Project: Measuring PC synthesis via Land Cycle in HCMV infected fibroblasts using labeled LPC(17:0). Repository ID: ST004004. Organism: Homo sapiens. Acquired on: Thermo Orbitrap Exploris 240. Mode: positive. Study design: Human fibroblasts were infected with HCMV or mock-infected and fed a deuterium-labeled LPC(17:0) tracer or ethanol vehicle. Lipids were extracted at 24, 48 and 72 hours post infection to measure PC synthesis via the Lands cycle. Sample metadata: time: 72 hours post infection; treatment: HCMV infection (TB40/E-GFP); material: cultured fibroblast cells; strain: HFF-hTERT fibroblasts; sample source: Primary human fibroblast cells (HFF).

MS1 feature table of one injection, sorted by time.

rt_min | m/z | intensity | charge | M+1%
8.80 | 923.6616 | 9.3e4 | - | -
8.80 | 958.6856 | 7.3e4 | - | -
8.81 | 738.5429 | 4.9e5 | 1 | 47
8.81 | 721.5947 | 3.3e5 | - | -
8.81 | 918.6544 | 3.1e5 | 1 | 65
8.81 | 724.5269 | 2.2e5 | 1 | 44
8.81 | 716.6394 | 2.2e5 | - | -
8.81 | 800.7331 | 1.2e5 | - | -
8.81 | 850.6670 | 1.1e5 | - | -
8.81 | 936.7049 | 1.0e5 | - | -
8.81 | 940.6363 | 1.0e5 | - | -
8.83 | 723.7334 | 7.9e5 | 1 | 51
8.83 | 636.6287 | 4.6e5 | 1 | 49
8.83 | 749.7289 | 2.5e5 | - | -
8.83 | 648.6096 | 2.0e5 | - | -
8.83 | 664.6239 | 1.5e5 | - | -
8.83 | 709.7177 | 1.5e5 | - | -
8.83 | 658.6110 | 1.1e5 | - | -
8.83 | 896.6731 | 8.8e4 | - | -
8.84 | 808.7016 | 5.7e5 | 1 | 43
8.84 | 927.8322 | 3.9e5 | 1 | 61
8.84 | 895.6393 | 1.3e5 | - | -
8.84 | 646.6493 | 1.3e5 | - | -
8.84 | 888.7037 | 9.7e4 | - | -
8.84 | 827.6345 | 7.4e4 | - | -
8.85 | 663.4957 | 5.9e5 | 1 | 38
8.85 | 669.5770 | 4.3e5 | - | -
8.85 | 724.6444 | 3.5e5 | 1 | 55
8.85 | 905.6680 | 3.0e5 | 1 | 58
8.85 | 868.6777 | 2.7e5 | 1 | 68
8.85 | 625.5399 | 2.2e5 | - | -
8.85 | 715.5093 | 1.9e5 | - | -
8.85 | 789.6556 | 1.5e5 | - | -
8.85 | 912.7038 | 1.2e5 | - | -
8.85 | 973.6557 | 1.1e5 | - | -
8.85 | 677.5687 | 1.0e5 | - | -
8.87 | 537.5241 | 5.0e5 | 1 | 38
8.87 | 577.5166 | 4.3e5 | 1 | 43
8.87 | 555.5345 | 3.4e5 | 1 | 42
8.87 | 863.6964 | 2.2e5 | 1 | 50
